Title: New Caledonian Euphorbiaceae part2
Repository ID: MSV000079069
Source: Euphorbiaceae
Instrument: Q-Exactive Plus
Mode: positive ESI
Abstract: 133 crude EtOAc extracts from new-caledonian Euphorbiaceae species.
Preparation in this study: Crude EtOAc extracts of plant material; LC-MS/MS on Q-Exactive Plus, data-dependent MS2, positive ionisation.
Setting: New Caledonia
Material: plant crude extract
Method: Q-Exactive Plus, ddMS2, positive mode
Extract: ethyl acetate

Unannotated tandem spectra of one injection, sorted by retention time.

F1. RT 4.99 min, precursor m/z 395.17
```text
57.070[2]
98.097[100]
99.100[3]
182.154[15]
197.201[29]
311.080[2]
311.117[54]
312.119[4]
377.352[11]
395.175[4]
```

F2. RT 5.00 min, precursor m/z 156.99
```text
72.938[2]
74.938[32]
78.997[10]
92.948[10]
97.008[19]
106.992[52]
115.964[100]
116.973[2]
125.003[61]
133.975[18]
```

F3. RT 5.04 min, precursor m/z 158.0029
```text
55.935[9]
74.938[10]
78.998[16]
97.008[31]
106.992[88]
115.964[28]
117.960[12]
125.003[100]
128.951[10]
135.945[5]
```

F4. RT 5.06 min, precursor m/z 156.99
```text
72.938[2]
74.938[32]
78.998[8]
92.949[10]
97.008[18]
106.992[47]
110.072[2]
115.964[100]
125.003[53]
133.975[18]
```

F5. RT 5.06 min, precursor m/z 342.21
```text
52.021[3]
57.070[3]
65.008[21]
145.153[3]
218.868[4]
240.232[21]
342.212[100]
```

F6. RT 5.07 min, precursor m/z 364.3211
```text
88.076[8]
91.055[100]
102.092[5]
118.086[6]
242.248[11]
254.247[3]
256.263[50]
257.266[3]
272.258[33]
364.321[27]
```

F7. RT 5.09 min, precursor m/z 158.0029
```text
55.935[8]
74.938[13]
78.998[17]
97.008[32]
106.992[90]
115.964[34]
117.960[15]
125.003[100]
128.951[10]
133.975[6]
```

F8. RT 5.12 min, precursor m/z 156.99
```text
74.938[32]
78.998[8]
92.948[10]
97.008[16]
106.992[46]
110.072[2]
115.964[100]
116.972[2]
125.003[52]
133.975[18]
```

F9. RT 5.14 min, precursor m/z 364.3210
```text
71.086[4]
88.076[3]
89.060[3]
91.055[100]
92.058[4]
118.086[3]
242.248[15]
256.263[55]
272.258[35]
364.321[24]
```

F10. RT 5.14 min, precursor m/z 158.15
```text
55.935[11]
76.933[7]
78.997[18]
97.008[32]
106.992[92]
117.960[21]
125.003[100]
128.951[12]
135.945[6]
158.154[10]
```

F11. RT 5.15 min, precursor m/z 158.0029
```text
55.935[9]
74.938[13]
78.997[17]
97.008[31]
106.992[92]
115.964[34]
117.960[15]
125.003[100]
128.951[10]
133.975[6]
```

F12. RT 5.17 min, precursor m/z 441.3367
```text
81.070[81]
95.086[100]
107.086[21]
109.101[45]
121.102[16]
123.117[44]
135.116[16]
137.132[93]
149.132[18]
215.142[18]
```
